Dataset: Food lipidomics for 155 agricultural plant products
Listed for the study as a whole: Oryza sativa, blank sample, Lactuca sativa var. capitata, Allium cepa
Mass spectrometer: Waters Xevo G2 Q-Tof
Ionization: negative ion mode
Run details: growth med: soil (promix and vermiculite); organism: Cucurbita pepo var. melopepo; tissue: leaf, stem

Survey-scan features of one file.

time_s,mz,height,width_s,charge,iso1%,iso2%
406,563.5407,5.1e2,2,-,-,-
406,1086.8046,3.1e2,2,-,-,-
406,148.0499,2.6e2,4,-,-,-
406,1025.7362,2.5e2,2,-,-,-
407,1444.9381,7.7e2,7,-,-,-
407,533.4984,6.6e2,2,-,-,-
407,840.5962,3.7e2,2,-,-,-
407,1088.7300,2.4e2,2,-,-,-
407,199.8058,5.0e2,4,-,-,-
407,854.6635,2.2e2,3,-,-,-
407,134.0343,2.1e2,3,-,-,-
408,1445.9440,4.1e2,2,-,-,-
408,320.7162,3.5e2,3,-,-,-
408,124.0482,2.3e2,3,-,-,-
408,1446.9534,6.5e2,2,-,-,-
408,1033.7989,4.8e2,2,-,-,-
408,868.6970,4.2e2,4,-,-,-
408,869.6211,3.6e2,2,-,-,-
408,897.6590,2.8e2,4,-,-,-
408,732.4530,2.4e2,2,-,-,-
408,106.0394,3.7e2,1,-,-,-
408,142.8837,2.9e2,4,-,-,-
408,432.6352,2.5e2,3,-,-,-
408,1026.7542,5.3e2,2,1,54,31
408,1419.9237,2.7e2,2,-,-,-
409,856.6814,7.6e2,4,-,-,-
409,870.6265,2.9e2,1,-,-,-
409,542.5298,2.5e2,2,-,-,-
409,1445.9632,5.1e2,2,-,-,-
409,800.5581,3.0e2,4,-,-,-
409,195.8116,6.4e2,5,-,-,-
409,1033.7850,4.5e2,3,-,-,-
409,1052.7655,4.0e2,3,-,-,-
409,769.4227,2.1e2,3,-,-,-
409,764.6076,2.5e2,2,-,-,-
409,1420.9538,2.1e2,2,1,74,-
410,533.4947,5.4e2,1,-,-,-
410,754.7059,3.6e2,1,-,-,-
410,320.7172,6.0e2,1,-,-,-
410,857.6945,3.4e2,3,-,-,-
410,143.9508,2.3e2,1,-,-,-
410,897.6455,2.2e2,5,-,-,-
410,695.4621,6.8e2,1,-,-,-
410,174.9570,4.2e2,3,-,-,-
410,673.4797,3.8e2,2,-,-,-
410,1053.7803,3.2e2,5,-,-,-
410,698.4957,2.1e2,3,-,-,-
410,1445.9373,5.7e2,3,1,85,-
410,505.5019,5.1e2,3,-,-,-
410,257.8234,2.3e2,4,-,-,-
410,801.5611,2.1e2,2,-,-,-
411,481.4910,4.6e2,3,-,-,-
411,882.6948,3.8e2,3,-,-,-
411,694.4593,3.4e2,6,-,-,-
411,324.7230,2.7e2,2,-,-,-
412,1445.9622,6.3e2,4,-,-,-
412,322.7159,4.0e2,1,-,-,-
412,697.4848,3.7e2,6,-,-,-
412,868.6302,7.6e2,3,-,-,-
412,865.6292,5.9e2,4,-,-,-
412,692.4315,4.0e2,5,-,-,-
412,694.4672,3.3e2,3,-,-,-
412,1061.8048,3.1e2,6,-,-,-
412,1419.9456,2.8e2,4,-,-,-
412,763.6104,4.1e2,2,-,-,-
412,199.8132,3.4e2,2,-,-,-
412,846.7186,2.6e2,3,-,-,-
412,552.5376,2.1e2,3,-,-,-
413,672.4793,6.0e2,2,-,-,-
413,142.8839,2.5e2,8,-,-,-
413,880.6750,2.3e2,3,-,-,-
413,789.4068,3.4e2,3,-,-,-
414,937.5406,4.8e2,7,-,-,-
414,187.9429,4.2e2,2,-,-,-
414,881.6804,3.2e2,6,-,-,-
414,840.5693,2.3e2,2,-,-,-
414,938.5368,6.0e2,3,-,-,-
414,137.0096,2.9e2,3,-,-,-
414,870.6211,2.2e2,4,-,-,-
415,695.4591,7.6e2,3,-,-,-
415,1446.9610,5.0e2,2,1,52,-
415,221.8416,4.8e2,2,-,-,-
415,896.6339,2.9e2,4,-,-,-
415,767.4216,2.7e2,6,-,-,-
415,766.6955,2.5e2,4,-,-,-
415,951.5213,2.3e2,7,-,-,-
415,195.8145,6.0e2,3,-,-,-
415,137.0346,5.5e2,1,-,-,-
415,199.8060,3.6e2,2,-,-,-
415,322.7213,4.6e2,4,-,-,-
415,992.8270,2.2e2,2,-,-,-
416,913.7387,3.4e2,2,-,-,-
416,791.4140,2.5e2,4,-,-,-
416,696.4756,2.3e2,4,-,-,-
416,142.8779,5.9e2,3,-,-,-
417,174.9572,3.1e2,2,-,-,-
417,533.5050,2.0e2,4,-,-,-
417,219.8426,4.1e2,2,-,-,-
417,883.6952,3.6e2,1,-,-,-
418,182.8376,5.0e2,3,-,-,-
418,1443.9378,3.0e2,2,-,-,-
418,894.7019,4.4e2,5,1,68,-
419,320.7199,7.2e2,1,-,-,-
419,107.0249,3.4e2,2,-,-,-
419,896.6612,5.3e2,3,-,-,-
419,148.0565,2.8e2,2,-,-,-
419,187.9479,2.0e2,2,-,-,-
419,693.4569,8.4e2,2,-,-,-
419,672.4919,3.7e2,3,-,-,-
420,195.8114,7.7e2,5,-,-,-
420,937.5482,4.8e2,3,-,-,-
420,795.6179,2.4e2,2,-,-,-
420,692.4452,6.7e2,5,-,-,-
420,199.8032,2.5e2,3,-,-,-
420,699.4958,2.5e2,2,-,-,-
420,952.5079,2.4e2,1,-,-,-
420,769.4314,2.3e2,3,-,-,-
420,783.5986,2.6e2,2,-,-,-
420,142.8867,2.6e2,1,-,-,-
420,578.5736,2.3e2,2,-,-,-
420,802.5557,2.1e2,2,-,-,-
420,127.0485,2.7e2,2,-,-,-
420,939.5498,2.6e2,6,-,-,-
420,1419.9403,2.2e2,1,-,-,-
421,673.4787,3.9e2,1,-,-,-
421,106.0417,2.8e2,3,-,-,-
421,785.5698,2.0e2,3,-,-,-
421,694.4466,4.3e2,2,-,-,-
421,696.4685,2.5e2,3,-,-,-
421,894.6938,2.2e2,1,-,-,-
422,1446.9550,3.5e2,6,-,-,-
422,670.4585,6.9e2,3,-,-,-
422,320.7148,2.8e2,3,-,-,-
422,785.6009,2.6e2,2,-,-,-
422,767.4266,2.0e2,2,-,-,-
422,100.9362,7.5e2,2,-,-,-
422,897.6409,3.0e2,2,-,-,-
422,1444.9508,2.9e2,3,-,-,-
422,219.8451,5.6e2,3,-,-,-
422,870.6940,2.0e2,2,-,-,-
423,672.4766,4.9e2,4,-,-,-
423,882.6874,6.8e2,2,-,-,-
423,187.9432,4.9e2,1,-,-,-
423,485.2841,2.2e2,7,-,-,-
423,915.7356,2.5e2,2,-,-,-
423,127.0481,6.6e2,1,-,-,-
424,197.8107,7.5e2,3,-,-,-
424,219.8494,3.8e2,2,-,-,-
424,320.7228,2.6e2,3,-,-,-
424,257.8250,1.9e2,3,-,-,-
424,1037.7890,6.8e2,3,-,-,-
424,139.0081,2.3e2,2,-,-,-
425,322.7171,5.3e2,2,-,-,-
425,692.4384,5.1e2,5,-,-,-
425,219.9509,3.1e2,2,-,-,-
425,195.8127,8.4e2,8,-,-,-
425,493.4996,6.7e2,2,-,-,-
425,110.0378,3.8e2,2,-,-,-
425,162.8397,3.2e2,4,-,-,-
425,123.0554,3.5e2,1,-,-,-
425,952.5216,3.4e2,6,-,-,-
425,938.5432,4.7e2,4,-,-,-
425,939.5312,3.6e2,2,-,-,-
425,144.8803,3.3e2,2,-,-,-
425,134.0383,3.2e2,2,-,-,-
425,896.6374,3.2e2,5,-,-,-
426,142.8811,4.6e2,3,-,-,-
426,692.4567,4.3e2,1,-,-,-
426,769.4386,4.2e2,4,-,-,-
426,680.5544,7.8e2,4,1,62,-
426,1445.9427,4.9e2,2,-,-,-
427,796.6391,4.6e2,2,-,-,-
427,672.4753,7.2e2,7,-,-,-
427,882.7114,2.3e2,2,-,-,-
427,199.8070,5.8e2,3,-,-,-
427,951.5172,4.8e2,3,-,-,-
427,187.9432,4.3e2,2,-,-,-
427,219.8430,4.0e2,3,-,-,-
427,699.4977,3.0e2,4,-,-,-
428,320.7190,3.3e2,5,-,-,-
428,697.4811,3.2e2,2,-,-,-
428,182.8371,3.1e2,3,-,-,-
428,144.8829,4.8e2,2,-,-,-
429,127.0513,2.7e2,3,-,-,-
429,231.9317,2.3e2,3,-,-,-
429,795.6303,4.8e2,2,-,-,-
429,694.4625,3.6e2,8,-,-,-
429,952.5290,2.9e2,2,-,-,-
430,137.0385,2.9e2,3,-,-,-
430,221.8393,3.7e2,2,-,-,-
430,485.2912,2.5e2,2,-,-,-
430,144.8816,4.7e2,2,-,-,-
430,896.6407,2.2e2,3,-,-,-
430,1439.8836,2.8e2,2,-,-,-
430,897.6591,2.2e2,2,-,-,-
430,124.0539,2.2e2,2,-,-,-
430,870.6191,2.0e2,2,-,-,-
431,789.3927,3.7e2,3,-,-,-
431,908.7154,2.8e2,2,-,-,-
431,160.8421,2.5e2,2,-,-,-
431,157.9344,2.1e2,3,-,-,-
431,561.5357,5.3e2,1,-,-,-
431,697.4868,4.2e2,5,-,-,-
431,951.5292,3.5e2,3,-,-,-
431,562.5292,2.8e2,2,-,-,-
431,123.0556,2.4e2,4,-,-,-
431,692.4313,4.7e2,2,-,-,-
431,219.8482,4.3e2,2,-,-,-
431,939.5523,3.4e2,3,-,-,-
431,1064.8255,3.5e2,3,-,-,-
431,1441.9349,2.8e2,2,-,-,-
431,1443.9255,2.6e2,1,-,-,-
432,1063.8010,3.5e2,4,-,-,-
432,819.5992,3.2e2,3,-,-,-
432,938.5356,6.9e2,2,-,-,-
432,561.5272,6.9e2,3,-,-,-
432,187.9426,2.7e2,3,-,-,-
432,219.8427,3.8e2,3,-,-,-
432,1447.9704,3.6e2,5,-,-,-
432,322.7148,3.5e2,4,-,-,-
432,142.8841,3.2e2,2,-,-,-
432,737.4493,2.4e2,1,-,-,-
433,695.4754,7.6e2,7,-,-,-
433,673.4877,3.7e2,2,-,-,-
433,767.4144,3.5e2,2,1,24,-
433,187.9384,2.7e2,2,-,-,-
433,257.8174,2.4e2,2,-,-,-
433,562.5301,4.2e2,2,-,-,-
433,134.0384,2.6e2,5,-,-,-
433,324.7094,2.0e2,2,-,-,-
434,320.7191,3.3e2,3,-,-,-
434,939.5368,4.5e2,2,-,-,-
434,754.4649,2.1e2,2,-,-,-
434,106.0409,4.0e2,2,-,-,-
435,695.4672,6.5e2,2,-,-,-
435,123.0566,3.6e2,2,-,-,-
435,692.4386,4.1e2,4,-,-,-
435,884.7064,2.8e2,1,-,-,-
435,732.4613,2.4e2,1,-,-,-
435,1446.9624,2.0e2,7,-,-,-
436,767.4241,6.6e2,2,-,-,-
436,199.8060,4.3e2,5,-,-,-
436,938.5574,4.1e2,4,-,-,-
436,1448.0032,2.7e2,2,-,-,-
436,1445.9615,2.2e2,3,-,-,-
436,1444.9380,2.2e2,2,-,-,-
436,195.8140,5.2e2,3,-,-,-
436,485.2814,2.0e2,8,-,-,-
437,1447.9834,2.9e2,4,-,-,-
437,288.7510,2.6e2,1,-,-,-
437,322.7159,2.4e2,2,-,-,-
437,931.7129,3.3e2,2,-,-,-
437,221.8465,2.2e2,2,-,-,-
437,197.8105,5.6e2,5,-,-,-
437,941.7416,2.8e2,2,-,-,-
437,759.4342,2.2e2,2,-,-,-
438,939.5346,3.9e2,2,-,-,-
438,257.8209,2.4e2,2,-,-,-
438,320.7205,3.0e2,2,-,-,-
438,137.0065,2.1e2,3,-,-,-
438,320.7288,2.0e2,3,-,-,-
438,106.0431,2.0e2,3,-,-,-
439,693.4496,7.5e2,3,-,-,-
439,697.4833,5.4e2,3,-,-,-
439,199.8019,4.2e2,2,-,-,-
439,160.8409,2.4e2,3,-,-,-
439,219.8464,3.8e2,1,-,-,-
439,121.0349,3.6e2,2,-,-,-
439,822.5373,2.8e2,2,-,-,-
439,1443.9426,3.4e2,3,-,-,-
440,221.8428,3.1e2,6,-,-,-
440,533.5318,7.5e2,5,-,-,-
440,534.5491,2.3e2,3,-,-,-
440,142.8833,2.4e2,5,-,-,-
441,144.8817,4.8e2,4,-,-,-
441,789.3996,2.8e2,2,-,-,-
441,695.4647,6.4e2,4,-,-,-
441,199.8068,3.6e2,2,-,-,-
441,162.8426,2.0e2,1,-,-,-
441,897.6440,2.8e2,3,-,-,-
441,124.0500,2.8e2,2,-,-,-
441,187.9445,2.6e2,2,-,-,-
442,952.4986,3.8e2,2,-,-,-
442,322.7098,2.9e2,2,-,-,-
442,561.5329,5.0e2,4,-,-,-
442,673.4809,3.6e2,3,-,-,-
442,320.7160,3.7e2,3,-,-,-
443,800.5488,3.4e2,3,-,-,-
443,694.4568,5.5e2,2,-,-,-
443,953.5160,3.5e2,4,-,-,-
443,868.6241,2.6e2,2,-,-,-
443,533.5370,2.4e2,2,-,-,-
444,124.0502,2.3e2,2,-,-,-
444,187.9434,3.5e2,2,-,-,-
444,951.5153,6.2e2,1,-,-,-
444,896.6433,2.2e2,3,-,-,-
444,1441.9224,2.1e2,5,-,-,-
445,199.8074,4.6e2,4,-,-,-
445,221.8467,5.6e2,1,-,-,-
445,182.8376,2.3e2,5,-,-,-
445,942.7567,5.5e2,2,-,-,-
446,194.0807,3.4e2,3,-,-,-
446,727.4138,2.7e2,2,-,-,-
446,160.8420,2.1e2,3,-,-,-
446,868.6155,3.1e2,2,-,-,-
446,673.4878,2.7e2,2,-,-,-
446,485.2872,2.5e2,2,-,-,-
446,792.4198,2.2e2,1,-,-,-
446,187.9388,2.2e2,1,-,-,-
446,941.7426,6.7e2,3,-,-,-
446,1065.8393,3.2e2,2,-,-,-
447,219.8492,4.3e2,2,-,-,-
447,123.0545,2.5e2,3,-,-,-
447,142.8823,4.0e2,4,-,-,-
447,840.5681,2.1e2,3,-,-,-
447,693.4613,8.5e2,2,-,-,-
447,695.4707,6.2e2,4,-,-,-
447,672.4720,4.0e2,1,-,-,-
447,139.0050,2.1e2,3,-,-,-
448,767.4201,3.7e2,3,-,-,-
448,789.4132,3.2e2,1,-,-,-
448,800.5525,2.0e2,2,-,-,-
448,698.4724,2.9e2,2,-,-,-
448,137.0373,2.2e2,2,-,-,-
448,896.6299,2.9e2,2,-,-,-
449,953.5181,2.6e2,1,-,-,-
449,123.0581,2.2e2,1,-,-,-
449,199.8046,4.2e2,3,-,-,-
449,144.8828,4.2e2,1,-,-,-
449,952.5193,2.0e2,2,-,-,-
449,197.8058,8.3e2,2,-,-,-
449,187.9432,4.0e2,2,-,-,-
450,696.4767,3.1e2,1,-,-,-
450,945.7585,2.5e2,2,-,-,-
450,955.7534,2.3e2,2,-,-,-
450,952.5404,2.1e2,2,-,-,-
450,216.9123,3.8e2,2,-,-,-
451,695.4716,5.9e2,2,-,-,-
451,320.7209,5.1e2,2,-,-,-
451,146.9658,3.2e2,2,-,-,-
451,868.6063,5.3e2,3,-,-,-
451,697.4812,5.0e2,2,-,-,-
451,933.7382,3.2e2,3,-,-,-
451,896.6312,3.7e2,2,-,-,-
451,754.4269,2.3e2,3,-,-,-
452,221.8453,4.5e2,2,-,-,-
452,144.8784,4.4e2,2,-,-,-
452,944.7813,7.2e2,2,-,-,-
452,869.6091,3.9e2,1,-,-,-
452,767.4224,3.3e2,6,1,63,-
452,182.8391,2.4e2,2,-,-,-
452,1447.9648,2.3e2,1,-,-,-
452,150.0644,5.0e2,2,-,-,-
452,148.0519,2.1e2,2,-,-,-
453,109.0433,8.3e2,2,-,-,-
453,158.9747,6.5e2,4,-,-,-
453,219.8431,4.0e2,3,-,-,-
453,939.5589,2.5e2,2,-,-,-
453,197.8084,8.4e2,6,-,-,-
453,951.5110,2.4e2,3,-,-,-
453,180.8600,2.0e2,2,-,-,-
453,698.4880,2.3e2,2,-,-,-
454,729.4229,2.1e2,1,-,-,-
454,952.5345,2.6e2,2,-,-,-
454,219.8469,4.3e2,2,-,-,-
454,199.8086,3.3e2,3,-,-,-
454,146.9660,2.7e2,2,-,-,-
454,322.7117,2.4e2,2,-,-,-
454,840.5904,2.2e2,6,-,-,-
454,536.4439,3.6e2,4,-,-,-
455,144.8813,6.0e2,7,-,-,-
455,896.6483,5.6e2,2,-,-,-
455,823.5345,2.2e2,2,-,-,-
455,195.8095,6.7e2,5,-,-,-
455,521.5353,6.2e2,3,-,-,-
455,869.5994,3.7e2,2,-,-,-
455,219.8431,2.6e2,1,-,-,-
455,696.4681,3.7e2,2,-,-,-
456,868.6217,4.2e2,3,-,-,-
456,898.6526,2.3e2,3,-,-,-
456,673.4889,4.2e2,2,-,-,-
456,320.7194,3.2e2,5,-,-,-
456,199.8039,2.8e2,2,-,-,-
456,955.7595,2.7e2,1,-,-,-
456,800.5420,2.3e2,2,-,-,-
456,695.4708,8.0e2,8,-,-,-
457,692.4453,6.0e2,6,-,-,-
457,673.4796,4.8e2,2,-,-,-
457,219.8472,4.4e2,2,-,-,-
457,868.5953,3.3e2,2,-,-,-
457,106.0406,2.6e2,4,-,-,-
457,953.5186,6.7e2,2,-,-,-
457,952.5083,4.8e2,2,-,-,-
458,767.4172,4.4e2,2,-,-,-
458,142.8816,3.2e2,2,-,-,-
458,162.8398,3.0e2,3,-,-,-
458,199.8057,4.9e2,4,-,-,-
458,139.0070,2.3e2,2,-,-,-
459,124.0498,2.0e2,2,-,-,-
459,800.5581,6.4e2,2,-,-,-
